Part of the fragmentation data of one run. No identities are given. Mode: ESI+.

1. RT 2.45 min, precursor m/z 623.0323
289.9290 [5%]
331.9421 [13%]
351.9496 [7%]
393.9633 [20%]
413.9687 [13%]
415.9660 [13%]
455.9821 [18%]
457.9753 [6%]
475.9880 [20%]
477.9850 [36%]
540.0031 [91%]
541.0057 [10%]
558.0146 [31%]
623.0317 [100%]

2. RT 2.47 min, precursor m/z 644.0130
323.1896 [10%]
325.1601 [10%]
325.2015 [100%]
326.2050 [33%]
327.2163 [30%]
328.2252 [9%]
339.1825 [20%]
340.1872 [6%]
341.1986 [35%]
342.1985 [8%]
343.2133 [7%]
602.0258 [11%]
622.0400 [8%]
644.0085 [21%]

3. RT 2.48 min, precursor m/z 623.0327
289.9291 [6%]
331.9419 [9%]
351.9496 [8%]
393.9619 [18%]
413.9703 [13%]
415.9656 [12%]
455.9815 [17%]
457.9796 [5%]
475.9885 [18%]
477.9841 [34%]
540.0035 [90%]
541.0078 [10%]
558.0156 [28%]
623.0322 [100%]

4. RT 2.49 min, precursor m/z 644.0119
133.0686 [4%]
324.1985 [5%]
325.2026 [100%]
326.2086 [23%]
327.2154 [38%]
328.2234 [7%]
339.1783 [17%]
340.1821 [12%]
341.1978 [35%]
342.2019 [8%]
357.1949 [6%]
602.0173 [5%]
622.0328 [4%]
644.0111 [34%]

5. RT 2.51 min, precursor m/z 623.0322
289.9293 [6%]
331.9422 [10%]
351.9492 [7%]
393.9634 [22%]
413.9702 [13%]
415.9665 [12%]
455.9824 [18%]
457.9774 [6%]
475.9888 [17%]
477.9846 [35%]
540.0034 [90%]
541.0040 [8%]
558.0143 [30%]
623.0319 [100%]

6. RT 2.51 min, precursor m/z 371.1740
121.0713 [4%]
151.0836 [3%]
161.0961 [3%]
213.0719 [4%]
233.0966 [4%]
270.9620 [4%]
325.1288 [100%]
326.1317 [12%]
339.1474 [13%]
341.1580 [5%]
355.1824 [4%]
356.2520 [4%]
369.1612 [9%]
371.1734 [39%]

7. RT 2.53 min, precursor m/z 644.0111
325.2025 [100%]
326.2060 [27%]
327.2157 [46%]
328.2226 [10%]
339.1833 [19%]
340.1822 [14%]
341.1960 [35%]
342.2017 [9%]
343.2143 [10%]
344.2199 [6%]
357.1906 [8%]
602.0236 [16%]
622.0340 [6%]
644.0131 [25%]

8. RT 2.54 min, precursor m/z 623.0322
289.9301 [5%]
331.9431 [10%]
351.9496 [7%]
393.9624 [19%]
413.9698 [11%]
415.9659 [10%]
455.9822 [16%]
457.9780 [5%]
475.9879 [19%]
477.9844 [33%]
540.0040 [87%]
541.0058 [7%]
558.0162 [27%]
623.0313 [100%]

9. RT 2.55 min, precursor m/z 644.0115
183.0936 [5%]
325.2021 [100%]
326.2035 [19%]
327.2183 [35%]
328.2208 [6%]
329.2065 [6%]
339.1830 [21%]
340.1804 [9%]
341.1994 [32%]
342.2021 [8%]
343.1716 [8%]
343.2125 [7%]
602.0144 [13%]
644.0106 [12%]

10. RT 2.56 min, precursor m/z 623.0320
289.9295 [6%]
331.9425 [10%]
351.9502 [6%]
393.9622 [18%]
413.9700 [12%]
415.9664 [10%]
455.9814 [18%]
457.9757 [6%]
475.9894 [20%]
477.9843 [33%]
540.0031 [85%]
541.0060 [11%]
558.0159 [25%]
623.0314 [100%]

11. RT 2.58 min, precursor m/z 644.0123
325.1667 [6%]
325.2028 [100%]
326.2052 [10%]
327.2208 [26%]
328.2226 [8%]
339.1839 [29%]
340.1877 [8%]
341.1979 [26%]
342.2022 [10%]
343.2173 [19%]
345.2306 [8%]
358.1952 [6%]
602.0261 [6%]
644.0088 [18%]

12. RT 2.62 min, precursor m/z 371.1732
58.9200 [13%]
105.0344 [14%]
109.0733 [13%]
145.0737 [16%]
159.0885 [12%]
212.8932 [16%]
271.9120 [18%]
313.9291 [25%]
325.1271 [36%]
331.9445 [19%]
355.9441 [19%]
369.1549 [31%]
369.1906 [31%]
371.1704 [100%]

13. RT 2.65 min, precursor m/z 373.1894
58.9212 [4%]
133.0759 [4%]
144.0677 [4%]
147.0026 [3%]
157.0748 [3%]
171.0925 [4%]
197.0799 [3%]
247.9126 [3%]
325.1315 [4%]
331.9441 [4%]
357.1922 [3%]
371.1718 [18%]
371.2109 [4%]
373.1898 [100%]

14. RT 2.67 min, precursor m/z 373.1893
58.9206 [5%]
93.0355 [7%]
100.9380 [4%]
135.0517 [4%]
159.0918 [5%]
183.0940 [5%]
247.9129 [6%]
271.9186 [5%]
313.1257 [14%]
313.9301 [7%]
325.1347 [7%]
355.9388 [8%]
371.1761 [27%]
373.1898 [100%]

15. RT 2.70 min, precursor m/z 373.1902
105.0380 [6%]
131.0561 [7%]
133.0744 [8%]
155.0580 [6%]
171.0933 [9%]
270.9594 [6%]
274.9152 [6%]
288.9672 [6%]
325.1289 [12%]
327.1373 [6%]
355.9463 [11%]
356.2466 [7%]
371.1725 [18%]
373.1879 [100%]

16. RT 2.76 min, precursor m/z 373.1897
109.0375 [8%]
120.9488 [12%]
143.0562 [7%]
187.0539 [10%]
247.9166 [17%]
297.9729 [9%]
325.1317 [11%]
327.1503 [8%]
341.1625 [12%]
343.1738 [11%]
355.9391 [12%]
356.2460 [18%]
371.1715 [30%]
373.1875 [100%]

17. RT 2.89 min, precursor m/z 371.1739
123.0475 [13%]
130.9750 [11%]
134.0051 [27%]
173.1095 [16%]
187.0509 [19%]
201.0668 [40%]
243.1174 [28%]
244.1235 [12%]
271.1143 [11%]
339.1465 [58%]
341.1552 [10%]
354.1675 [10%]
369.1554 [23%]
371.1720 [100%]

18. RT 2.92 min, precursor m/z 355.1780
81.0333 [4%]
95.0519 [7%]
105.0387 [5%]
119.0540 [5%]
128.0314 [4%]
133.0778 [5%]
134.0775 [5%]
143.0590 [6%]
179.0638 [5%]
195.0131 [4%]
220.9151 [5%]
265.0503 [7%]
353.1613 [5%]
355.1774 [100%]

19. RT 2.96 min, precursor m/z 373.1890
105.0364 [5%]
107.0555 [8%]
121.0720 [9%]
159.0910 [6%]
197.1155 [6%]
219.0837 [5%]
247.9174 [7%]
269.9202 [6%]
329.9430 [5%]
353.1664 [5%]
357.1978 [8%]
371.1772 [19%]
371.2064 [12%]
373.1897 [100%]

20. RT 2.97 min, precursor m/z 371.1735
169.0795 [25%]
188.0582 [27%]
201.0673 [28%]
243.1182 [31%]
247.9162 [29%]
248.1473 [29%]
311.9366 [30%]
325.1307 [88%]
339.1479 [70%]
353.1583 [44%]
354.1661 [27%]
369.1631 [90%]
369.1981 [55%]
371.1722 [100%]

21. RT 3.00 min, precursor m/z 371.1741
100.9382 [34%]
105.0370 [31%]
107.0535 [34%]
201.0683 [47%]
243.1202 [21%]
247.9163 [37%]
290.9173 [26%]
313.9351 [25%]
325.1280 [63%]
339.1450 [38%]
354.1728 [25%]
355.9448 [34%]
369.1580 [59%]
371.1737 [100%]

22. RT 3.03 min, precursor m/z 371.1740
105.0367 [15%]
120.9482 [15%]
161.0348 [13%]
163.0480 [17%]
173.0725 [15%]
175.1231 [13%]
243.1193 [25%]
312.1514 [14%]
339.1461 [16%]
355.1811 [14%]
355.9431 [19%]
369.1535 [41%]
369.1889 [20%]
371.1732 [100%]

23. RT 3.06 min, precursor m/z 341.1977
93.0358 [8%]
95.0152 [14%]
107.0547 [7%]
119.0538 [7%]
129.0396 [7%]
133.0733 [13%]
145.0770 [10%]
147.0898 [7%]
149.0723 [9%]
157.0722 [8%]
183.0898 [6%]
189.1472 [7%]
339.1803 [28%]
341.1974 [100%]

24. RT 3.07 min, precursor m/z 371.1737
135.0943 [7%]
136.9624 [8%]
137.0286 [10%]
157.0832 [8%]
221.1098 [7%]
229.9046 [10%]
236.9697 [8%]
247.9177 [12%]
276.9677 [9%]
297.1248 [8%]
311.9343 [9%]
355.1798 [32%]
369.1847 [19%]
371.1727 [100%]

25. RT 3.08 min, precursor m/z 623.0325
289.9294 [8%]
331.9431 [10%]
351.9491 [9%]
393.9622 [21%]
413.9697 [11%]
415.9642 [11%]
455.9808 [16%]
457.9791 [7%]
475.9880 [19%]
477.9847 [35%]
540.0043 [87%]
541.0061 [9%]
558.0148 [30%]
623.0316 [100%]

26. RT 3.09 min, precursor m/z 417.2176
105.0378 [3%]
119.0588 [4%]
132.8993 [3%]
142.0493 [3%]
155.0594 [3%]
157.0753 [4%]
313.1975 [6%]
355.1797 [12%]
357.1944 [45%]
358.1974 [10%]
359.1789 [4%]
383.1107 [5%]
415.2076 [15%]
417.2190 [100%]

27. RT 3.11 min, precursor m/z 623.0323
289.9299 [5%]
331.9431 [9%]
351.9497 [8%]
393.9617 [19%]
413.9690 [12%]
415.9646 [12%]
455.9816 [18%]
457.9786 [5%]
475.9886 [22%]
477.9845 [34%]
540.0032 [91%]
541.0068 [10%]
558.0148 [30%]
623.0312 [100%]

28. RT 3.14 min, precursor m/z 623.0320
289.9279 [6%]
331.9415 [10%]
351.9510 [9%]
393.9629 [20%]
413.9687 [12%]
415.9674 [12%]
455.9816 [17%]
457.9780 [7%]
475.9897 [19%]
477.9855 [35%]
540.0040 [88%]
541.0070 [7%]
558.0150 [29%]
623.0316 [100%]

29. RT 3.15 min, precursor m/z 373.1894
119.0565 [7%]
144.0687 [5%]
145.0784 [5%]
157.0767 [8%]
211.1256 [5%]
247.9178 [9%]
295.1565 [8%]
313.1620 [5%]
355.1765 [36%]
355.9413 [7%]
356.1841 [8%]
371.1742 [21%]
371.2098 [13%]
373.1901 [100%]

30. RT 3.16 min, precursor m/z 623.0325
289.9286 [6%]
331.9409 [10%]
351.9497 [8%]
393.9621 [21%]
395.9587 [5%]
413.9700 [13%]
415.9663 [10%]
455.9812 [17%]
475.9896 [18%]
477.9846 [30%]
540.0031 [92%]
541.0066 [9%]
558.0141 [26%]
623.0322 [100%]

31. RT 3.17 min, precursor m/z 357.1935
105.0359 [16%]
133.0729 [22%]
137.0339 [9%]
157.0788 [11%]
167.0179 [9%]
185.0721 [11%]
185.1085 [10%]
187.0892 [18%]
188.8961 [9%]
313.2011 [16%]
339.1853 [9%]
355.1764 [39%]
355.2088 [45%]
357.1926 [100%]

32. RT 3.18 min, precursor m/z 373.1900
119.0551 [8%]
147.0910 [6%]
157.0734 [5%]
163.0499 [7%]
173.1059 [5%]
175.0517 [5%]
195.0951 [6%]
229.8997 [4%]
247.9149 [5%]
355.1803 [14%]
356.1826 [5%]
371.1752 [21%]
371.2065 [9%]
373.1891 [100%]

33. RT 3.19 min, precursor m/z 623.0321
289.9295 [7%]
331.9427 [11%]
351.9496 [7%]
393.9612 [20%]
413.9693 [13%]
415.9654 [14%]
455.9821 [18%]
457.9777 [7%]
475.9895 [19%]
477.9842 [37%]
540.0032 [90%]
541.0042 [11%]
558.0155 [32%]
623.0314 [100%]

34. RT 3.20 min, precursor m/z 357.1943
91.0203 [6%]
105.0396 [9%]
117.0390 [6%]
119.0548 [6%]
145.0740 [10%]
147.0557 [5%]
161.0717 [7%]
195.0939 [6%]
197.1148 [7%]
313.1639 [11%]
313.1979 [8%]
355.1774 [51%]
355.2127 [20%]
357.1919 [100%]

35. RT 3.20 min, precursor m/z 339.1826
79.0169 [18%]
91.0187 [34%]
109.0677 [23%]
119.0551 [34%]
133.0763 [17%]
135.0500 [22%]
145.0715 [18%]
147.0515 [19%]
147.0910 [24%]
149.0719 [30%]
157.0757 [22%]
159.0901 [21%]
175.0893 [22%]
339.1816 [100%]

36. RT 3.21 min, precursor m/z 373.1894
93.0363 [3%]
119.0530 [3%]
120.9465 [3%]
149.0700 [4%]
156.0675 [3%]
173.0707 [4%]
247.9159 [3%]
301.1651 [4%]
341.1997 [4%]
343.1833 [7%]
355.1754 [11%]
356.1801 [4%]
371.1737 [26%]
373.1898 [100%]

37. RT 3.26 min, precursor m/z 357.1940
105.0351 [3%]
119.0538 [5%]
131.0579 [6%]
143.0559 [3%]
145.0763 [5%]
155.0601 [4%]
159.0931 [5%]
169.0759 [3%]
183.0951 [5%]
196.1087 [3%]
213.1461 [3%]
355.1783 [25%]
355.2074 [10%]
357.1931 [100%]

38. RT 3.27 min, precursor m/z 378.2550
135.0527 [16%]
149.0691 [16%]
151.0500 [43%]
163.0502 [75%]
165.0669 [100%]
177.0681 [44%]
189.0696 [24%]
191.0851 [27%]
203.0864 [73%]
205.1012 [15%]
273.1691 [26%]
283.1550 [36%]
301.1674 [46%]
333.1943 [83%]

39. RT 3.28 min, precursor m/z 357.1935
105.0395 [1%]
107.0554 [1%]
119.0559 [2%]
145.0731 [2%]
157.0798 [2%]
159.0900 [3%]
169.0774 [3%]
197.1125 [1%]
339.1807 [4%]
340.1878 [2%]
341.1971 [2%]
355.1789 [8%]
355.2160 [4%]
357.1934 [100%]

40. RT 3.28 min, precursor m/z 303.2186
93.0349 [68%]
105.0377 [59%]
107.0526 [100%]
119.0549 [67%]
121.0711 [56%]
131.0574 [65%]
133.0725 [84%]
145.0741 [82%]
157.0741 [55%]
159.0927 [78%]
163.0875 [53%]
171.0927 [74%]
173.1098 [51%]
175.0884 [72%]

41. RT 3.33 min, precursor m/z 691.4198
355.1777 [14%]
356.1809 [4%]
357.1936 [100%]
358.1969 [22%]
359.2029 [4%]

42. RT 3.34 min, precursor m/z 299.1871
105.0377 [79%]
107.0536 [79%]
119.0551 [81%]
133.0727 [78%]
143.0582 [73%]
145.0741 [94%]
149.0697 [79%]
157.0750 [100%]
159.0917 [63%]
161.0700 [75%]
175.0884 [74%]
183.0939 [65%]
223.1273 [79%]
251.1261 [83%]

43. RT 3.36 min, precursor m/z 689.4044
355.1780 [33%]
356.1815 [7%]
357.1936 [100%]
358.1971 [21%]
359.2018 [2%]

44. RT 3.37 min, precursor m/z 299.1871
105.0381 [85%]
119.0549 [75%]
131.0563 [84%]
133.0728 [82%]
143.0590 [98%]
145.0750 [100%]
149.0713 [78%]
157.0766 [80%]
161.0715 [65%]
169.0773 [72%]
171.0928 [70%]
223.1297 [87%]
241.1426 [81%]
299.1858 [82%]

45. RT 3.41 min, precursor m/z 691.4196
173.0699 [1%]
326.1726 [8%]
327.1776 [2%]
355.1778 [14%]
356.1810 [3%]
357.1934 [100%]
358.1970 [22%]
359.2044 [5%]
373.1884 [1%]
629.3790 [2%]

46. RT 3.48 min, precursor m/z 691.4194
355.1779 [25%]
356.1810 [5%]
357.1937 [100%]
358.1972 [21%]
359.2041 [5%]
360.2085 [1%]
373.1892 [1%]

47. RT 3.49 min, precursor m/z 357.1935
105.0386 [2%]
133.0709 [2%]
143.0596 [3%]
157.0741 [2%]
161.0695 [2%]
173.0763 [2%]
183.0938 [2%]
197.1125 [1%]
201.1069 [2%]
215.1222 [1%]
319.1432 [1%]
339.1756 [1%]
355.1783 [29%]
357.1928 [100%]

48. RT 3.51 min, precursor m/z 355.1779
117.0400 [1%]
133.0715 [1%]
135.0510 [1%]
157.0768 [1%]
163.0535 [1%]
177.0654 [1%]
327.1467 [1%]
337.1678 [1%]
355.1775 [100%]

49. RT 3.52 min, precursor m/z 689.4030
355.1778 [100%]
356.1814 [21%]
357.1920 [12%]
358.1959 [2%]
373.1893 [1%]

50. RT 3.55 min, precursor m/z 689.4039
355.1777 [100%]
356.1814 [20%]
357.1933 [49%]
358.1969 [9%]
359.2053 [3%]
373.1895 [2%]
689.4055 [1%]

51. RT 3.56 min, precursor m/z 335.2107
105.0372 [46%]
107.0540 [47%]
109.0330 [30%]
119.0552 [42%]
121.0714 [35%]
131.0566 [30%]
133.0732 [49%]
143.0583 [35%]
145.0736 [38%]
149.0694 [100%]
157.0752 [35%]
159.0903 [31%]
161.0710 [70%]
219.1186 [36%]

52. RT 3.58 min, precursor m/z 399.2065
93.0356 [4%]
107.0542 [4%]
119.0560 [4%]
145.0742 [4%]
159.0893 [3%]
185.1074 [4%]
261.0976 [3%]
339.1822 [53%]
340.1839 [13%]
341.1972 [7%]
345.1633 [7%]
357.1859 [5%]
358.1975 [4%]
399.2064 [100%]

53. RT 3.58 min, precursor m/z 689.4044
173.0692 [2%]
244.1253 [3%]
326.1725 [9%]
327.1793 [3%]
339.1822 [12%]
340.1841 [3%]
353.1617 [3%]
355.1776 [77%]
356.1814 [18%]
357.1935 [100%]
358.1979 [19%]
359.2054 [5%]
373.1923 [4%]
689.4044 [4%]

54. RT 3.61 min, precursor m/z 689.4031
315.1416 [3%]
326.1740 [8%]
327.1820 [4%]
339.1828 [5%]
353.1626 [5%]
355.1779 [80%]
356.1820 [16%]
357.1932 [100%]
358.1964 [20%]
359.1758 [3%]
359.2059 [5%]
371.1740 [6%]
373.1887 [7%]
689.4055 [3%]

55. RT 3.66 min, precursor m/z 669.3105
339.1828 [27%]
343.1307 [11%]
355.1761 [47%]
356.1813 [12%]
357.1936 [68%]
358.1971 [6%]
507.2553 [11%]
528.2359 [14%]
529.2346 [7%]
560.2659 [7%]
604.2485 [23%]
605.2623 [11%]
622.0250 [12%]
669.3090 [100%]

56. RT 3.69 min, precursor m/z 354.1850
91.0203 [61%]
105.0382 [68%]
121.0710 [57%]
131.0559 [78%]
133.0725 [89%]
143.0576 [72%]
145.0731 [88%]
157.0771 [55%]
174.0776 [50%]
195.0135 [52%]
227.0859 [57%]
241.1036 [100%]
317.1313 [67%]
325.1643 [90%]

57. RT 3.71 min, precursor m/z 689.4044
271.1517 [5%]
327.1445 [12%]
328.1469 [4%]
339.1813 [10%]
341.1629 [4%]
353.1608 [3%]
355.1776 [56%]
356.1823 [13%]
357.1940 [100%]
358.1968 [21%]
359.2023 [3%]
373.1890 [24%]
374.1938 [6%]
689.4034 [32%]

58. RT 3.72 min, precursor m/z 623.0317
289.9305 [5%]
331.9409 [8%]
351.9487 [8%]
393.9624 [14%]
413.9705 [10%]
415.9651 [12%]
455.9817 [15%]
457.9776 [5%]
475.9889 [15%]
477.9843 [31%]
540.0034 [82%]
541.0080 [9%]
558.0133 [27%]
623.0313 [100%]

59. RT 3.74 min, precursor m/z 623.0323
289.9291 [4%]
331.9422 [10%]
351.9509 [5%]
393.9631 [19%]
413.9688 [11%]
415.9674 [10%]
455.9830 [15%]
457.9776 [5%]
475.9886 [18%]
477.9851 [30%]
540.0035 [87%]
541.0056 [8%]
558.0155 [26%]
623.0312 [100%]

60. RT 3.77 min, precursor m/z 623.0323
289.9284 [4%]
331.9441 [9%]
351.9504 [6%]
393.9626 [14%]
413.9709 [11%]
415.9654 [10%]
455.9813 [16%]
457.9770 [5%]
475.9877 [15%]
477.9859 [33%]
540.0036 [82%]
541.0075 [9%]
558.0143 [28%]
623.0317 [100%]

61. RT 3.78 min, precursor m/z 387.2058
124.9911 [29%]
145.0743 [3%]
159.0914 [2%]
188.0227 [6%]
227.0859 [5%]
285.1680 [92%]
286.1737 [16%]
325.1314 [5%]
327.1806 [4%]
339.1800 [5%]
341.1709 [3%]
343.1327 [2%]
359.1804 [4%]
387.2056 [100%]

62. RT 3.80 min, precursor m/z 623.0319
331.9428 [6%]
351.9489 [7%]
353.9446 [4%]
393.9630 [15%]
413.9686 [11%]
415.9668 [10%]
455.9808 [15%]
457.9770 [6%]
475.9874 [18%]
477.9847 [28%]
540.0037 [79%]
541.0058 [8%]
558.0129 [26%]
623.0315 [100%]

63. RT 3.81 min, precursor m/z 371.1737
188.0222 [10%]
189.0258 [1%]
203.1232 [3%]
227.0842 [3%]
255.0837 [2%]
311.1483 [7%]
313.1269 [1%]
325.1289 [100%]
326.1327 [14%]
327.1340 [3%]
339.1456 [24%]
340.1507 [3%]
353.1600 [2%]
371.1724 [5%]

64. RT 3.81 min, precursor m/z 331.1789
119.0547 [70%]
131.0568 [62%]
133.0717 [67%]
143.0577 [63%]
145.0738 [87%]
157.0759 [83%]
173.0715 [65%]
177.0681 [100%]
187.0900 [59%]
209.1123 [58%]
213.1071 [75%]
227.1238 [91%]
255.1205 [67%]
313.1665 [78%]

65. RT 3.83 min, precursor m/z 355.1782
81.0342 [4%]
143.0585 [6%]
145.0715 [9%]
159.0545 [4%]
163.0508 [7%]
175.0902 [4%]
177.0689 [4%]
182.0856 [4%]
183.0938 [4%]
191.0877 [4%]
327.1766 [4%]
339.1827 [8%]
353.1573 [7%]
355.1777 [100%]

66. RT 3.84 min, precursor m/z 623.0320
289.9291 [4%]
331.9442 [9%]
351.9512 [6%]
393.9631 [17%]
413.9701 [11%]
415.9663 [11%]
455.9819 [15%]
457.9769 [4%]
475.9889 [16%]
477.9853 [31%]
540.0042 [85%]
541.0074 [9%]
558.0153 [24%]
623.0318 [100%]

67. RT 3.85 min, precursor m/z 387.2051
105.0378 [2%]
119.0555 [2%]
124.9913 [30%]
145.0755 [3%]
157.0777 [2%]
188.0213 [6%]
188.8961 [3%]
285.1678 [95%]
286.1700 [16%]
325.1288 [3%]
326.2053 [2%]
359.1797 [4%]
385.1889 [6%]
387.2064 [100%]

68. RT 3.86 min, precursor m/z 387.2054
124.9917 [36%]
157.0745 [4%]
188.0217 [5%]
285.0991 [3%]
285.1670 [100%]
286.1693 [14%]
325.1305 [3%]
327.1799 [2%]
341.1667 [3%]
347.1506 [2%]
355.1824 [4%]
359.1825 [3%]
385.1855 [3%]
387.2051 [97%]

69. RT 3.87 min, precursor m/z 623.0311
289.9277 [6%]
331.9431 [10%]
351.9497 [8%]
393.9626 [17%]
413.9691 [11%]
415.9651 [10%]
455.9826 [16%]
457.9771 [6%]
475.9897 [16%]
477.9847 [33%]
540.0032 [85%]
541.0059 [10%]
558.0146 [27%]
623.0313 [100%]

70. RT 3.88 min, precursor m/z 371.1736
188.0220 [11%]
227.0872 [5%]
255.0858 [3%]
311.1486 [8%]
313.1325 [2%]
325.1295 [100%]
326.1343 [21%]
327.1362 [2%]
339.1468 [20%]
340.1506 [2%]
353.1630 [6%]
369.1562 [2%]
369.1930 [3%]
371.1719 [7%]

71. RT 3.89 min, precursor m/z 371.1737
188.0226 [9%]
203.1227 [2%]
227.0847 [3%]
311.1487 [11%]
312.1540 [2%]
313.1270 [2%]
325.1292 [100%]
326.1317 [13%]
327.1368 [2%]
339.1473 [19%]
340.1495 [3%]
353.1625 [6%]
369.1579 [1%]
371.1740 [6%]

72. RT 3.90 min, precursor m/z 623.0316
331.9436 [8%]
351.9497 [6%]
393.9626 [15%]
413.9691 [10%]
415.9646 [10%]
455.9811 [15%]
457.9795 [4%]
475.9885 [17%]
477.9846 [29%]
478.9897 [5%]
540.0032 [80%]
541.0060 [7%]
558.0153 [25%]
623.0310 [100%]

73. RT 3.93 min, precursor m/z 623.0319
289.9301 [5%]
331.9431 [8%]
351.9486 [6%]
393.9625 [16%]
413.9693 [10%]
415.9659 [11%]
455.9824 [16%]
457.9786 [5%]
475.9906 [15%]
477.9852 [30%]
540.0040 [77%]
541.0054 [9%]
558.0131 [25%]
623.0317 [100%]

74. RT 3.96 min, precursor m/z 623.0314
289.9296 [6%]
331.9419 [9%]
351.9497 [8%]
393.9633 [18%]
413.9707 [11%]
415.9669 [9%]
455.9810 [15%]
457.9776 [5%]
475.9893 [19%]
477.9852 [30%]
540.0031 [82%]
541.0054 [10%]
558.0144 [30%]
623.0325 [100%]

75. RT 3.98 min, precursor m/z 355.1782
81.0349 [5%]
97.0285 [6%]
105.0383 [7%]
107.0518 [9%]
147.0513 [5%]
156.0621 [5%]
157.0775 [5%]
163.0495 [5%]
190.0148 [6%]
201.1083 [6%]
222.1306 [5%]
343.1373 [5%]
353.1595 [8%]
355.1775 [100%]

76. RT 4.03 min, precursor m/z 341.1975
81.0343 [8%]
91.0188 [8%]
95.0512 [9%]
107.0528 [9%]
121.0686 [7%]
131.0561 [8%]
133.0708 [8%]
135.0523 [12%]
143.0572 [10%]
159.0933 [8%]
173.1097 [7%]
175.0882 [7%]
339.1835 [30%]
341.1966 [100%]

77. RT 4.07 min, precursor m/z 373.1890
93.0356 [21%]
105.0386 [26%]
135.0531 [20%]
145.0742 [27%]
157.0748 [38%]
169.0787 [26%]
177.0670 [22%]
185.1097 [23%]
197.1119 [31%]
209.1099 [44%]
237.1108 [21%]
292.1884 [21%]
371.2083 [26%]
373.1891 [100%]

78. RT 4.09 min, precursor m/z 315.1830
93.0357 [68%]
105.0368 [71%]
119.0557 [68%]
121.0718 [65%]
131.0564 [60%]
133.0723 [100%]
145.0731 [89%]
149.0693 [79%]
157.0760 [88%]
159.0916 [80%]
171.0925 [79%]
177.0666 [73%]
183.0943 [69%]
197.1112 [60%]

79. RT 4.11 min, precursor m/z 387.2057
81.0338 [1%]
124.9910 [22%]
157.0729 [2%]
159.0571 [2%]
183.0955 [1%]
261.0738 [1%]
285.1678 [56%]
286.1709 [8%]
327.1812 [3%]
341.1682 [2%]
359.1774 [2%]
385.1852 [4%]
385.2229 [3%]
387.2048 [100%]

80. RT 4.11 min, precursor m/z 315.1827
105.0373 [98%]
107.0534 [84%]
119.0550 [89%]
131.0562 [86%]
133.0726 [92%]
143.0572 [80%]
145.0746 [79%]
149.0697 [81%]
157.0760 [91%]
159.0917 [88%]
161.0710 [79%]
171.0925 [91%]
177.0671 [100%]
183.0948 [92%]

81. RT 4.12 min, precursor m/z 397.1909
119.0535 [28%]
131.0565 [43%]
133.0748 [31%]
143.0578 [28%]
145.0727 [25%]
169.0778 [28%]
182.0839 [21%]
183.0133 [20%]
183.0940 [22%]
224.0539 [21%]
337.1654 [100%]
339.1825 [37%]
355.1772 [41%]
397.1919 [74%]

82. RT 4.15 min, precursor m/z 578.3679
104.0745 [100%]
132.0735 [32%]
133.0835 [4%]
178.0833 [5%]
233.1008 [4%]
252.1201 [5%]
253.1329 [4%]
371.2099 [5%]
414.6751 [5%]
560.3549 [47%]
561.3611 [20%]
562.3583 [4%]
576.3508 [60%]
578.3671 [95%]

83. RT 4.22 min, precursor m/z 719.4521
341.1974 [46%]
342.2010 [32%]
343.2114 [16%]
345.2288 [88%]
346.2316 [20%]
355.1758 [12%]
371.2100 [100%]
372.2151 [22%]
373.1898 [11%]
385.1891 [21%]
386.1940 [6%]
397.1924 [8%]
399.2052 [10%]
401.2223 [32%]

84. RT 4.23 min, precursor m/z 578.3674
104.0749 [70%]
105.0786 [4%]
132.0734 [27%]
133.0779 [2%]
176.0712 [1%]
252.1247 [2%]
346.1766 [1%]
426.2424 [3%]
508.2877 [2%]
560.3557 [47%]
561.3574 [20%]
562.3624 [5%]
576.3560 [2%]
578.3672 [100%]

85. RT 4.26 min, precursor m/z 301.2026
93.0356 [38%]
105.0373 [57%]
107.0539 [44%]
119.0554 [71%]
121.0714 [38%]
131.0561 [48%]
133.0724 [49%]
143.0581 [45%]
145.0741 [76%]
147.0898 [46%]
149.0692 [100%]
157.0761 [62%]
159.0909 [54%]
175.0885 [39%]

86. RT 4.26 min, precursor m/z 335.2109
105.0375 [76%]
119.0544 [68%]
133.0726 [66%]
145.0737 [74%]
147.0893 [74%]
155.0589 [50%]
157.0751 [60%]
159.0909 [68%]
161.0709 [50%]
175.0879 [58%]
175.1242 [63%]
183.0926 [48%]
283.1919 [100%]
284.1969 [55%]

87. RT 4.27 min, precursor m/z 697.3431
156.0091 [1%]
228.0389 [1%]
276.1155 [3%]
347.0834 [1%]
357.1471 [5%]
365.0952 [2%]
421.1263 [1%]
535.2859 [12%]
536.2894 [3%]
537.2866 [1%]
695.3321 [1%]
697.3427 [100%]

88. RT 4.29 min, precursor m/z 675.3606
133.0737 [27%]
135.0878 [25%]
173.1104 [22%]
175.1240 [30%]
241.1777 [34%]
259.1888 [55%]
341.1973 [64%]
343.2152 [35%]
351.2419 [37%]
355.1764 [51%]
357.1953 [72%]
359.2090 [22%]
371.2096 [23%]
673.3430 [100%]

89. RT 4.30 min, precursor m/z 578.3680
86.0616 [4%]
104.0746 [82%]
105.0379 [2%]
105.0776 [3%]
132.0733 [31%]
133.0778 [4%]
178.0851 [3%]
386.2101 [4%]
560.2908 [2%]
560.3565 [53%]
561.3585 [17%]
562.3624 [5%]
576.3499 [4%]
578.3672 [100%]

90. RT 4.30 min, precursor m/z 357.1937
130.9723 [22%]
148.9854 [13%]
156.0110 [18%]
158.9702 [16%]
159.0905 [11%]
167.0002 [11%]
185.1097 [13%]
276.1111 [12%]
293.0451 [12%]
299.1837 [11%]
315.1503 [15%]
355.1784 [45%]
355.2151 [16%]
357.1932 [100%]

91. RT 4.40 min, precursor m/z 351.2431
93.0352 [20%]
105.0368 [26%]
107.0538 [26%]
109.0320 [21%]
119.0543 [23%]
123.0884 [27%]
131.0563 [21%]
133.0732 [66%]
145.0744 [19%]
151.0858 [100%]
161.0724 [24%]
161.1081 [21%]
179.0824 [24%]
259.1904 [20%]

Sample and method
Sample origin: Sarcophyton glaucum
Instrument: maXis
Extract: dichloromethane-methanol (1:1)
Method: C18 reverse phase, ESI positive, maXis
Genotype: clade D
Latitude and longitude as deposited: 7.08 N, 134.26 E
Material: soft coral tissue, dried
Project: Sarcophyton coral samples from Palau
Keywords: coral
